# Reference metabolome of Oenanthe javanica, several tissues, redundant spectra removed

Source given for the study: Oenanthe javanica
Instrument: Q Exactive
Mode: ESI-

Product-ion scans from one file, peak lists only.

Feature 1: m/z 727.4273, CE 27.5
59.013:17,
61.987:3,
71.013:7,
78.958:3,
83.013:2,
83.049:14,
87.008:4,
89.023:2,
101.023:4,
109.065:2,
113.023:2,
135.081:3,
171.102:2,
181.086:62,
182.090:3,
199.096:5,
199.133:31,
200.137:3,
235.081:4,
249.186:18,
253.092:14,
277.217:100,
278.220:10,
431.316:2

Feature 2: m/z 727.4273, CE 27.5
59.013:15,
171.102:100,
172.105:5,
253.093:6,
277.217:49,
278.221:5,
407.193:3

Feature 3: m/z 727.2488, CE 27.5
59.013:11,
61.987:5,
71.013:4,
79.956:13,
80.964:3,
85.028:3,
95.951:9,
96.959:100,
103.003:6,
152.985:2,
164.986:2,
177.039:4,
225.007:3,
238.986:4,
241.002:2,
256.997:20,
299.007:3,
463.200:8,
505.209:2,
641.248:36,
642.252:6,
683.259:22,
684.262:3,
727.249:23

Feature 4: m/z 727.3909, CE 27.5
59.013:26,
61.987:5,
71.013:8,
83.049:21,
89.023:5,
101.023:7,
109.065:5,
111.080:8,
113.023:5,
135.081:8,
137.096:5,
171.102:8,
181.086:100,
182.090:5,
197.118:46,
199.097:10,
199.133:5,
209.118:14,
211.133:9,
225.113:5,
227.128:6,
253.093:31,
263.202:4,
291.197:26,
293.213:5,
309.207:79,
310.210:7,
727.392:6

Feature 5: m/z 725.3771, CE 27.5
59.013:54,
61.987:13,
71.013:12,
75.007:80,
83.049:6,
89.023:5,
95.049:6,
97.065:9,
101.023:7,
123.080:17,
133.064:5,
151.075:9,
169.086:23,
171.102:8,
181.087:10,
191.055:5,
195.138:7,
207.102:4,
209.118:44,
223.133:4,
227.129:10,
253.093:11,
275.199:6,
279.160:5,
293.212:22,
307.191:5,
397.135:5,
725.375:100

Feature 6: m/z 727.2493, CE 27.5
59.013:12,
61.987:3,
71.013:4,
79.956:7,
80.964:2,
85.028:4,
95.951:2,
96.959:100,
97.028:3,
103.002:6,
129.018:2,
176.986:2,
177.039:4,
238.987:5,
256.997:27,
299.008:5,
461.185:2,
463.201:6,
641.248:34,
642.251:5,
683.258:20,
684.262:3,
727.248:25

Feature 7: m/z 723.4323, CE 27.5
59.012:9,
71.012:4,
83.049:4,
89.023:2,
101.023:3,
163.112:3,
165.128:2,
209.118:100,
210.121:7,
227.128:11,
235.082:4,
253.093:11,
277.217:86,
278.220:9

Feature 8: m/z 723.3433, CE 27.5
59.013:6,
75.007:100,
191.055:2,
249.186:4,
397.135:6,
415.146:2

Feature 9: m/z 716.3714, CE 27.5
61.987:100

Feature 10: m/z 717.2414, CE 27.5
59.013:100,
61.987:10,
438.098:2,
453.115:2,
459.165:3,
481.117:4,
496.137:15,
497.146:8,
498.151:3,
510.155:5,
511.163:8,
512.167:2,
513.175:4,
539.197:3,
544.161:5,
567.190:8,
568.188:2,
571.182:14,
572.188:3,
597.201:2,
598.209:2,
599.216:34,
600.217:8,
602.165:3,
630.199:3,
657.221:17,
658.219:6,
717.242:77

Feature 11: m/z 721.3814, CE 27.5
59.012:3,
60.992:16,
61.987:3,
88.987:100,
293.212:4,
631.385:6

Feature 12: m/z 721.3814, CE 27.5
59.012:3,
60.992:16,
61.987:3,
88.987:100,
293.212:4,
631.385:6

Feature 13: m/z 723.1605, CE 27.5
107.013:2,
151.003:6,
243.030:2,
271.025:3,
300.027:36,
301.031:3,
315.051:100,
316.054:9,
643.202:6,
723.159:9

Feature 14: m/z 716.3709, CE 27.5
61.987:100

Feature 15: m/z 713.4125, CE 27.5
59.012:13,
61.987:6,
71.012:9,
83.049:8,
85.028:3,
89.023:3,
97.065:4,
101.023:5,
109.065:3,
113.023:2,
135.080:3,
155.070:7,
171.102:6,
173.081:4,
181.086:38,
191.056:7,
199.097:4,
207.102:2,
225.113:5,
235.082:4,
251.202:7,
253.092:15,
255.232:3,
277.217:100,
278.221:11,
397.134:4,
713.406:4

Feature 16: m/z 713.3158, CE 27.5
59.012:11,
61.987:10,
69.033:4,
71.012:7,
83.049:7,
85.028:7,
93.033:8,
96.959:19,
101.023:4,
135.043:4,
137.024:12,
161.023:6,
161.045:4,
171.102:3,
179.035:3,
181.086:54,
182.090:3,
191.055:20,
199.097:11,
209.118:100,
210.121:7,
227.128:20,
235.082:4,
253.092:13,
291.135:3,
445.207:13,
446.067:3,
713.318:30

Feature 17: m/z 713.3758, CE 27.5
59.013:11,
61.987:34,
63.991:3,
69.033:5,
71.012:8,
87.007:3,
97.028:3,
97.065:4,
101.023:6,
123.081:12,
141.091:23,
151.112:4,
167.107:4,
169.123:16,
171.101:4,
179.034:4,
185.118:40,
191.055:6,
197.118:12,
209.118:18,
210.121:7,
213.113:4,
227.128:4,
253.093:9,
265.181:9,
291.197:3,
309.206:6,
713.375:100

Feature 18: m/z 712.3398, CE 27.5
61.987:100,
209.118:2

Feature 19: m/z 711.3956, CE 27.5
59.013:10,
61.987:6,
69.033:2,
71.012:9,
85.028:2,
89.023:3,
95.049:5,
97.028:2,
97.065:12,
99.008:37,
101.023:5,
113.023:3,
123.044:3,
125.060:3,
135.081:8,
143.071:4,
153.091:22,
171.102:13,
179.070:5,
197.081:26,
215.092:5,
235.082:3,
253.093:6,
277.217:77,
278.221:10,
433.172:3,
693.386:3,
711.396:100

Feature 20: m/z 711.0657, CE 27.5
243.030:8,
244.036:2,
255.030:16,
271.025:33,
272.030:6,
300.027:45,
301.031:5,
315.051:100,
316.054:10,
395.008:61,
396.011:7

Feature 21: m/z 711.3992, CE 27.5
59.012:16,
61.987:9,
71.012:13,
85.028:4,
89.023:9,
101.023:9,
113.023:5,
161.044:3,
163.112:5,
171.102:100,
172.105:5,
181.086:5,
183.102:6,
191.056:7,
201.112:4,
207.102:12,
209.118:5,
225.113:46,
235.082:5,
249.186:61,
250.189:5,
253.092:13,
253.217:16,
293.212:8,
397.136:16,
407.191:4,
415.145:6,
461.203:10

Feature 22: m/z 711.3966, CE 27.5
59.013:32,
61.987:19,
71.012:7,
83.049:21,
89.023:5,
101.023:7,
109.065:4,
113.023:3,
135.081:7,
137.096:3,
171.102:5,
181.086:93,
182.090:5,
183.102:6,
195.138:8,
197.117:3,
199.097:9,
209.118:13,
211.134:7,
223.133:6,
227.128:4,
235.170:3,
253.093:28,
265.181:3,
275.201:19,
293.212:100,
294.216:9,
309.207:3

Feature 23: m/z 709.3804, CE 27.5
57.033:3,
59.013:10,
61.987:2,
69.033:2,
71.012:6,
71.049:2,
72.992:2,
73.028:1,
85.028:2,
87.007:1,
89.023:3,
95.049:7,
97.065:9,
101.023:4,
113.023:2,
123.080:20,
125.096:2,
133.065:5,
151.076:12,
169.086:30,
177.055:2,
195.066:4,
195.102:2,
213.076:1,
253.093:5,
277.217:63,
278.220:6,
709.380:100

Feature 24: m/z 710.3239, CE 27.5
61.987:100

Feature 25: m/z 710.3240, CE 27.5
59.012:2,
61.987:100,
209.118:3

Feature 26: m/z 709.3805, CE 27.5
59.012:18,
61.987:3,
69.033:4,
71.013:6,
71.049:3,
89.023:3,
101.023:4,
125.096:2,
151.112:2,
153.127:2,
161.096:4,
179.107:7,
197.118:94,
198.121:5,
223.097:2,
241.108:4,
249.186:24,
250.189:2,
253.093:3,
277.216:2,
477.197:3,
709.380:100

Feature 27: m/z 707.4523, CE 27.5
59.013:100

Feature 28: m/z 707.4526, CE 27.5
59.013:100,
61.987:2

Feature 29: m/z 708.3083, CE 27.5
61.987:100

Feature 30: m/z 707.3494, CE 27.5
59.012:24,
61.987:14,
71.013:19,
85.028:9,
87.007:4,
89.023:19,
93.033:5,
96.959:6,
97.028:5,
101.023:13,
111.080:11,
113.023:7,
119.034:6,
169.123:5,
171.102:5,
187.075:5,
191.055:35,
197.118:48,
209.118:7,
211.134:6,
235.081:5,
275.093:8,
291.197:14,
309.207:100,
310.211:9,
397.135:18,
415.146:33,
449.146:5

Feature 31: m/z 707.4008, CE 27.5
59.013:25,
69.033:8,
71.013:6,
89.023:5,
101.023:5,
113.023:3,
151.112:4,
161.045:2,
167.107:12,
177.091:16,
179.143:4,
195.102:45,
195.138:15,
196.106:3,
205.123:9,
223.133:100,
224.137:6,
235.082:4,
247.170:4,
253.093:23,
265.181:53,
266.184:4,
275.201:5,
293.212:65,
294.216:6,
459.223:12

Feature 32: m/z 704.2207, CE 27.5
59.012:7,
61.987:100,
558.191:3

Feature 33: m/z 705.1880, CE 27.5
59.013:2,
161.023:7,
179.034:56,
180.037:3,
194.058:60,
195.061:3,
209.081:100,
210.085:6,
413.145:24,
414.148:3

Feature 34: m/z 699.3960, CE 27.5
59.012:23,
71.013:3,
97.065:4,
101.023:2,
125.060:39,
143.070:87,
144.074:3,
235.082:3,
253.093:9,
277.217:100,
278.221:9

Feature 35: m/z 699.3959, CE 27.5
59.013:18,
171.102:100,
172.105:4,
249.186:42,
250.189:4,
253.093:5,
407.192:2

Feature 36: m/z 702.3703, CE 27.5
61.987:100

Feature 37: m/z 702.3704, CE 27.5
61.987:100,
171.102:3

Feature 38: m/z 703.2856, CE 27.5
59.012:8,
79.956:3,
96.959:100,
103.002:3,
134.975:2,
152.985:6,
191.056:3,
241.002:47,
283.013:14,
327.003:5,
375.275:7,
617.284:17,
618.287:2,
659.295:13,
660.296:3,
703.285:28

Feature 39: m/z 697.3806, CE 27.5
57.033:2,
59.012:9,
61.987:8,
69.033:4,
71.012:7,
89.023:5,
97.065:4,
101.023:5,
113.023:3,
135.044:2,
151.112:13,
161.044:2,
167.106:6,
169.123:91,
170.126:5,
171.102:5,
191.055:8,
195.102:4,
197.118:2,
209.117:4,
213.113:13,
247.170:2,
253.093:4,
265.181:14,
293.212:2,
431.193:2,
449.202:10,
697.380:100

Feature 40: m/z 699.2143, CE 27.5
87.008:24,
96.959:25,
109.028:20,
115.003:35,
135.044:32,
149.060:100,
155.106:20,
157.014:19,
161.023:32,
175.024:56,
175.039:48,
179.035:17,
187.039:34,
189.055:68,
193.050:19,
199.096:23,
201.055:19,
213.055:20,
215.034:94,
231.066:56,
237.040:48,
257.045:26,
275.056:82,
293.067:38,
337.056:31,
581.188:49,
681.210:19,
699.214:59

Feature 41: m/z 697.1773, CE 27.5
59.013:100

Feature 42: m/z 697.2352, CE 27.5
85.028:6,
93.033:4,
133.028:2,
135.044:4,
161.023:8,
179.034:3,
191.055:100,
192.059:4,
353.088:12,
505.172:6,
697.234:9

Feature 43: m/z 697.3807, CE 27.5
57.033:4,
59.013:8,
69.033:4,
71.013:8,
78.958:4,
83.049:7,
89.023:6,
95.049:9,
97.065:12,
101.023:8,
109.065:3,
113.096:5,
139.076:7,
157.086:50,
201.113:24,
209.118:8,
210.121:4,
211.134:3,
225.112:6,
227.128:3,
235.082:5,
251.199:3,
253.093:13,
277.217:94,
278.221:10,
279.231:4,
311.222:5,
697.380:100

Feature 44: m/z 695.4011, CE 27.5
59.012:5,
71.013:2,
83.049:5,
89.023:2,
101.023:2,
163.112:4,
165.127:2,
181.086:5,
209.118:100,
210.121:6,
227.128:10,
235.082:2,
249.186:44,
250.189:4,
253.092:7,
277.217:10

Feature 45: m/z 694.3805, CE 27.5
61.987:100,
75.007:2,
631.385:11,
632.388:2

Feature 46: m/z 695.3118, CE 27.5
59.013:100,
78.958:14,
279.233:2,
695.310:48

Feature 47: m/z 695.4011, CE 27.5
59.013:11,
61.987:4,
71.013:8,
78.958:10,
83.049:5,
89.023:5,
101.023:7,
113.023:3,
152.995:7,
163.113:4,
165.128:4,
183.102:5,
199.133:25,
209.118:100,
210.121:6,
211.133:14,
227.128:78,
228.131:5,
235.082:3,
249.186:79,
250.189:6,
253.093:17,
265.181:6,
279.233:16,
293.212:4,
415.225:6,
441.300:4,
463.218:15

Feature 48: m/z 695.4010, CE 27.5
59.012:4,
71.012:2,
83.049:5,
89.023:2,
101.023:2,
163.112:4,
165.128:2,
209.118:100,
210.121:6,
227.128:12,
249.186:43,
250.189:4,
253.093:7,
277.217:3

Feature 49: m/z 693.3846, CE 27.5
59.012:27,
71.013:8,
83.049:4,
89.023:7,
95.049:4,
97.028:6,
101.023:9,
109.065:30,
113.023:5,
135.081:6,
163.112:20,
179.071:8,
181.122:4,
189.092:6,
197.081:5,
207.102:91,
208.105:5,
225.113:100,
226.116:6,
235.082:5,
249.186:66,
250.189:6,
253.093:15,
277.217:18,
291.197:4,
443.192:8,
461.203:24,
693.384:32

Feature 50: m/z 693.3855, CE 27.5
59.013:11,
71.013:7,
89.023:3,
97.028:4,
99.008:5,
101.023:5,
113.023:4,
123.044:5,
133.065:4,
135.080:15,
151.075:3,
153.091:4,
161.045:3,
161.060:4,
163.112:4,
179.071:47,
181.123:6,
197.081:31,
207.102:21,
225.113:42,
235.082:10,
243.124:5,
249.186:31,
253.093:15,
277.217:100,
278.221:9,
461.202:14,
693.384:15

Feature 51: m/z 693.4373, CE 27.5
59.012:100,
61.987:4,
71.012:3,
83.049:3,
191.056:3,
209.118:7,
365.249:9,
382.254:2,
383.259:7,
391.264:3,
409.274:3
